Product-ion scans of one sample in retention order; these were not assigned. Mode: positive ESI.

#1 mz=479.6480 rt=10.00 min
Dominant (50-100%)	274.2742
Major (15-50%)	60.0792,275.2775
Minor (4-15%)	71.0847,85.1016,274.3372

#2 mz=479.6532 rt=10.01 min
Dominant (50-100%)	274.2742
Major (15-50%)	60.0792,275.2775
Minor (4-15%)	71.0847,75.0426,85.1016

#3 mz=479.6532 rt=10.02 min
Dominant (50-100%)	274.2742
Major (15-50%)	60.0792,275.2775
Minor (4-15%)	71.0847,85.1016,274.3200

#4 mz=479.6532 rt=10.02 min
Dominant (50-100%)	60.0792
Major (15-50%)	112.8947
Minor (4-15%)	69.0697,71.0847,77.0360,79.0524,81.0700,91.0534,93.0676,105.0687,107.0489,114.8914,165.0468

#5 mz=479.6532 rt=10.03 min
Dominant (50-100%)	274.2742
Major (15-50%)	60.0792,275.2775
Minor (4-15%)	71.0847,85.1016

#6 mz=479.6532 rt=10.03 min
Dominant (50-100%)	274.2742
Major (15-50%)	60.0792,275.2775
Minor (4-15%)	71.0847,85.1016,112.8947

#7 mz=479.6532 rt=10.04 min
Dominant (50-100%)	274.2742
Major (15-50%)	60.0792,275.2775
Minor (4-15%)	71.0847,75.0426,85.1016,93.0676,112.8947,121.0513,121.0628

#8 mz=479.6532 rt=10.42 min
Dominant (50-100%)	98.9840
Minor (4-15%)	91.0534,93.0676,95.0835,112.8947,114.8915,121.0513,121.0628,135.0447,148.1106,165.0468,174.9891

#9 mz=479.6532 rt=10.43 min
Dominant (50-100%)	98.9840
Major (15-50%)	112.8947
Minor (4-15%)	77.0360,79.0524,80.9735,91.0534,114.8915,165.0468

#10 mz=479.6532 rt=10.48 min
Dominant (50-100%)	98.9840
Major (15-50%)	112.8947
Minor (4-15%)	67.0526,77.0360,79.0524,80.9735,91.0534,105.0687,107.0489,114.8915

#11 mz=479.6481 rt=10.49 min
Dominant (50-100%)	98.9841
Major (15-50%)	112.8947,114.8915
Minor (4-15%)	67.0271,69.0697,77.0360,79.0524,80.9735,81.0700,91.0534,93.0676,105.0687,107.0489,119.0846

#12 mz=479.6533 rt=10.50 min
Dominant (50-100%)	98.9841
Major (15-50%)	112.8947
Minor (4-15%)	79.0524,91.0534,93.0676,94.0376,105.0687,114.8915,119.0846,121.0513,121.0628,133.0865,135.0447,148.1106,165.0513,174.9891,214.2507,244.2605

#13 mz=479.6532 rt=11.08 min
Dominant (50-100%)	219.1739
Major (15-50%)	112.8947,203.1403
Minor (4-15%)	93.0676,100.1124,114.8915,121.0513,121.0628,121.1008,135.0447,148.1106,165.0513,220.1785

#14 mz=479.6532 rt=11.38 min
Dominant (50-100%)	67.0526,89.0580,91.0534,93.0676,95.0835,105.0687,107.0847,109.0982,112.8947,114.8915,119.0846,121.0513,121.0628,133.0865,219.1738,350.2238
Major (15-50%)	133.0626,401.2642

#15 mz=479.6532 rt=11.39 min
Dominant (50-100%)	81.0700,89.0580,91.0534,93.0676,95.0835,107.0847,112.8947,119.0846,121.0513,121.1008,133.0865,133.0985,219.1738,350.2238,445.2927
Major (15-50%)	69.0697,83.0846,109.0982

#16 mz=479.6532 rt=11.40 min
Dominant (50-100%)	71.0847,81.0700,89.0580,91.0534,93.0676,95.0835,105.0687,109.0982,112.8947,119.0846,121.0513,121.1008,133.0865,133.0985,219.1738,445.2927
Major (15-50%)	69.0697,83.0846

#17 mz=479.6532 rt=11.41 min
Dominant (50-100%)	81.0700,89.0580,91.0534,93.0676,95.0835,105.0332,109.0982,112.8947,119.0846,121.0513,121.1008,133.0865,133.0985,219.1738,445.2927
Major (15-50%)	67.0526,77.0390,107.0847

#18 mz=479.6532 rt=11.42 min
Dominant (50-100%)	89.0580,95.0835,105.0332,107.0847,109.1018,112.8947,119.0846,121.0513,133.0865,149.0591,219.1739
Major (15-50%)	77.0390,79.0524,81.0700,91.0534,93.0676,121.1008,445.2927

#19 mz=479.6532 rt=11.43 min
Dominant (50-100%)	81.0700,89.0580,91.0534,93.0676,95.0835,105.0332,105.0687,109.1018,112.8947,121.0513,133.0865,149.0591,219.1739
Major (15-50%)	77.0390,83.0846,107.0847,121.1008,133.0985

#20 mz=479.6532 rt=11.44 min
Dominant (50-100%)	89.0580,91.0534,93.0676,95.0835,105.0332,109.0982,112.8947,119.0846,121.0513,121.1008,133.0865,149.0591,219.1739
Major (15-50%)	81.0700,107.0847,121.0628,133.0985,177.1091

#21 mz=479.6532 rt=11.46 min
Dominant (50-100%)	81.0700,89.0580,91.0534,93.0676,95.0835,105.0687,109.1018,121.0513,121.1008,133.0865
Major (15-50%)	107.0847,112.8947,115.0546,131.0833,133.0985,139.1099,219.1738,403.1091

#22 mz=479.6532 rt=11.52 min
Dominant (50-100%)	69.0697,71.0847,81.0700,89.0580,91.0534,95.0835,105.0687,109.1018,119.0846,121.1008,133.0865,228.2673,311.2945,326.3736
Major (15-50%)	83.0846,93.0676,121.0513,133.0985

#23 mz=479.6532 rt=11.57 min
Dominant (50-100%)	73.0636
Minor (4-15%)	74.0662,81.0700,89.0580,91.0534,95.0835,98.9840,109.1018,119.0846,121.1008,145.1207,282.2759,326.3736

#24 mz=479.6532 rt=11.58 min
Dominant (50-100%)	73.0636
Major (15-50%)	98.9840
Minor (4-15%)	81.0700,89.0580,91.0534,95.0835,109.0982,119.0846,145.1207,282.2759,326.3736

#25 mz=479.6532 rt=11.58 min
Dominant (50-100%)	73.0636
Major (15-50%)	98.9840
Minor (4-15%)	74.0662,81.0700,89.0580,91.0534,95.0835,109.0982,119.0846,121.0513,121.1008,133.0626,133.0865,145.1207,282.2759,326.3736

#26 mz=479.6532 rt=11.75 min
Dominant (50-100%)	81.0700,89.0580,91.0534,95.0835,107.0847,109.1018,119.0846,121.1008,133.0626,133.0865,133.0985,135.1170,203.1797,241.1571,256.2965
Major (15-50%)	69.0697,123.1148,147.1147

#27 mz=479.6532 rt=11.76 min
Dominant (50-100%)	65.0375,81.0700,83.0846,89.0580,91.0534,95.0835,107.0847,109.0982,119.0846,121.1008,133.0626,133.0865,133.0985,135.1170,147.1147,149.0211,203.1797,256.2965

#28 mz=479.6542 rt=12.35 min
Dominant (50-100%)	71.0848
Major (15-50%)	85.1018,149.0214
Minor (4-15%)	65.0376,72.0885,441.2961

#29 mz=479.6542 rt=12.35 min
Dominant (50-100%)	71.0848,149.0214
Major (15-50%)	85.1018
Minor (4-15%)	65.0376,72.0885,73.0282,89.0582,133.0868,150.0237,441.2961

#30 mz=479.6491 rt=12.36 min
Dominant (50-100%)	71.0848
Major (15-50%)	85.1018,149.0214
Minor (4-15%)	65.0376,72.0885,441.2961

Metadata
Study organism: Water
Material: drinking water passive sampler extract
Method: in-house method, reversed-phase LC-HRMS
MassIVE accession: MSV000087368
